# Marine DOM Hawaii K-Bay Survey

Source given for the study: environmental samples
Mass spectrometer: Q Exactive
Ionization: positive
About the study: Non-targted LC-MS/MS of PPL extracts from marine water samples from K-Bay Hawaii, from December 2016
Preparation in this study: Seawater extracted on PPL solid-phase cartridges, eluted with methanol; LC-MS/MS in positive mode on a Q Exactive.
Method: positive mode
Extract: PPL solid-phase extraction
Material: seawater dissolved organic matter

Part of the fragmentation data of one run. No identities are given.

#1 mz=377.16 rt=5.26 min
strong (>30%): 377.158
medium (5-30%): 93.070 107.085 147.080 157.101 159.080 159.116 171.117 173.096 197.133 215.108 225.127 239.143 267.138 269.153 271.133 285.148 297.147 313.143 315.159 331.154 332.152 341.138 343.155 359.150 360.146 360.183 361.165

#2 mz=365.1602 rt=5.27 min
strong (>30%): 119.085 159.117 161.096 173.095 217.123 229.122 241.122 243.138 257.117 259.132 275.128 285.148 287.128 287.163 303.122 303.159 305.138 315.122 315.158 321.133 331.154 332.153 333.133 333.170 349.127 349.160 350.165 351.143

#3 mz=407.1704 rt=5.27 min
strong (>30%): 407.167
medium (5-30%): 87.044 89.060 95.049 107.086 119.085 123.080 157.101 187.111 223.111 283.132 297.147 301.143 315.159 325.142 327.160 343.155 345.170 361.165 362.163 371.148 371.187 373.166 389.159 390.159 390.216 391.138 391.176

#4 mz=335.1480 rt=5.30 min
strong (>30%): 335.147
medium (5-30%): 86.096 107.085 109.065 119.086 143.086 145.101 157.101 159.117 161.096 173.096 173.132 187.112 199.111 201.127 203.106 225.127 229.122 243.138 271.132 271.168 289.143 299.127 317.138 317.175 318.136 318.174 319.155

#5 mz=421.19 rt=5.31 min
strong (>30%): 421.191
medium (5-30%): 89.060 107.086 109.065 135.080 145.101 157.101 159.080 197.133 225.128 253.122 295.132 297.148 311.164 315.159 339.158 341.138 357.170 359.149 375.181 385.166 386.165 387.140 387.182 403.136 403.179 404.176 405.153

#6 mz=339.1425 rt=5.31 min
strong (>30%): 133.101 145.101 159.117 171.117 173.096 175.112 187.111 189.091 203.106 215.106 217.122 229.123 231.138 247.133 257.117 259.133 275.128 277.143 293.139 303.122 305.137 317.112 321.133 321.169 322.132 322.166 323.149 339.140

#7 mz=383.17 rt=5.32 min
strong (>30%): 133.101 173.096 203.107 229.123 231.138 257.154 259.132 273.146 275.127 285.112 285.148 301.143 303.122 303.158 313.141 319.154 321.133 321.170 331.117 331.154 347.149 348.151 349.128 349.165 365.161 366.160 367.135 367.179

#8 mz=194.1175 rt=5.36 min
strong (>30%): 135.044 194.117
medium (5-30%): 135.117
weak (<5%): 93.070 107.049 107.085 121.101 122.060 135.080 136.047 149.060 149.096 177.090

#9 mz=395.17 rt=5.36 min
strong (>30%): 171.117 225.128 227.107 229.122 241.122 243.137 269.154 271.131 273.111 285.148 297.148 313.142 314.144 315.122 315.159 317.138 331.154 333.135 333.164 343.154 359.147 361.127 361.167 377.160 378.156 379.134 379.181 395.166

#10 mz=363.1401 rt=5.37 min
strong (>30%): 363.141
medium (5-30%): 133.101 157.101 161.096 171.116 173.096 175.076 183.117 185.096 197.132 199.112 203.107 231.138 243.137 255.138 257.117 257.154 299.127 299.164 301.146 317.139 317.175 327.159 345.136 345.169 346.132 346.168 347.148

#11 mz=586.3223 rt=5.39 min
strong (>30%): 473.237 586.321
medium (5-30%): 370.210 474.240
weak (<5%): 86.097 95.049 109.065 120.081 151.076 158.058 310.173 366.188 371.213 416.215 423.257 447.345

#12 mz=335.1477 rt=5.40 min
strong (>30%): 335.147
medium (5-30%): 86.096 109.065 119.085 121.101 123.080 145.101 157.101 159.117 171.116 173.096 183.117 185.132 187.112 229.122 243.138 271.133 273.147 275.128 289.143 290.142 299.126 299.163 317.138 317.175 318.135 318.173 319.153
